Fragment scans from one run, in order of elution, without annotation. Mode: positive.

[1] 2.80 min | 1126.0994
188.0733|49 / 205.0989|100 / 206.1049|14 / 375.1984|10 / 499.4419|9 / 702.1229|9 / 811.1768|11 / 919.4721|10
922.0142|12 / 923.0198|9

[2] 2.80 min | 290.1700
110.0431|21 / 113.0485|16 / 120.0399|15 / 124.0637|14 / 129.1154|14 / 135.0356|74 / 136.0683|100 / 152.0597|51
153.0436|25 / 161.0838|17

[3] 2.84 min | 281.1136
81.0428|8 / 92.0343|8 / 103.0612|16 / 106.0794|8 / 119.0389|12 / 120.0863|77 / 120.1104|7 / 135.9521|8
136.0670|100 / 188.1166|7

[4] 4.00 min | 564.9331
110.0770|22 / 120.0862|36 / 143.1248|21 / 235.1210|25 / 237.1260|100 / 237.1543|22 / 238.1285|22 / 242.1529|21
265.1197|62 / 266.1202|28

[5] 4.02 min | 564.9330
110.0785|17 / 118.0925|42 / 120.0849|33 / 136.0793|20 / 201.1225|19 / 207.0667|17 / 207.1261|18 / 237.1244|100
247.1047|20 / 265.1191|43

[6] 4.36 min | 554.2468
126.0296|21 / 159.1193|21 / 208.0649|15 / 337.2507|25 / 462.2639|16 / 480.2733|21 / 518.2274|30 / 536.2335|47
537.2391|22 / 554.2451|100

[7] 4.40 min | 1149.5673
75.9612|24 / 163.0635|25 / 205.0729|100 / 206.0736|31 / 237.1781|33 / 337.1156|23 / 421.3500|42 / 422.3518|21
439.3568|27 / 457.3623|53

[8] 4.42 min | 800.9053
126.0244|25 / 337.2494|21 / 462.2632|29 / 464.2728|16 / 480.2758|100 / 481.2838|32 / 482.2734|18 / 496.2657|14
498.2851|35 / 570.2481|15

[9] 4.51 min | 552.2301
86.9975|24 / 95.0936|25 / 95.8997|23 / 110.0769|28 / 140.1464|24 / 203.1239|32 / 518.2347|26 / 536.2383|68
536.3126|24 / 552.2296|100

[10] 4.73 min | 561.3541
126.0284|29 / 147.1282|16 / 209.1382|19 / 225.1699|17 / 241.1610|15 / 337.2500|70 / 462.2665|100 / 463.2688|45
558.2345|17 / 559.2428|15

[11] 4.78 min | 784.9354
413.2611|19 / 462.2677|63 / 463.2660|18 / 480.2783|39 / 481.2792|19 / 498.2886|43 / 516.3003|26 / 520.2659|18
538.2792|100 / 539.2830|31

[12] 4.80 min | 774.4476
229.1683|8 / 462.2661|100 / 463.2684|15 / 464.2734|8 / 465.2559|8 / 480.2732|75 / 481.2791|18 / 498.2858|55
499.2888|12 / 516.2982|22

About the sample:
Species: Mus musculus
Instrument: maXis
Sample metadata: sex: female; genotype: germ free; health: healthy; method: extraction ethanol-water (9:1); C18 positive ESI; extract: ethanol-water (9:1)
Data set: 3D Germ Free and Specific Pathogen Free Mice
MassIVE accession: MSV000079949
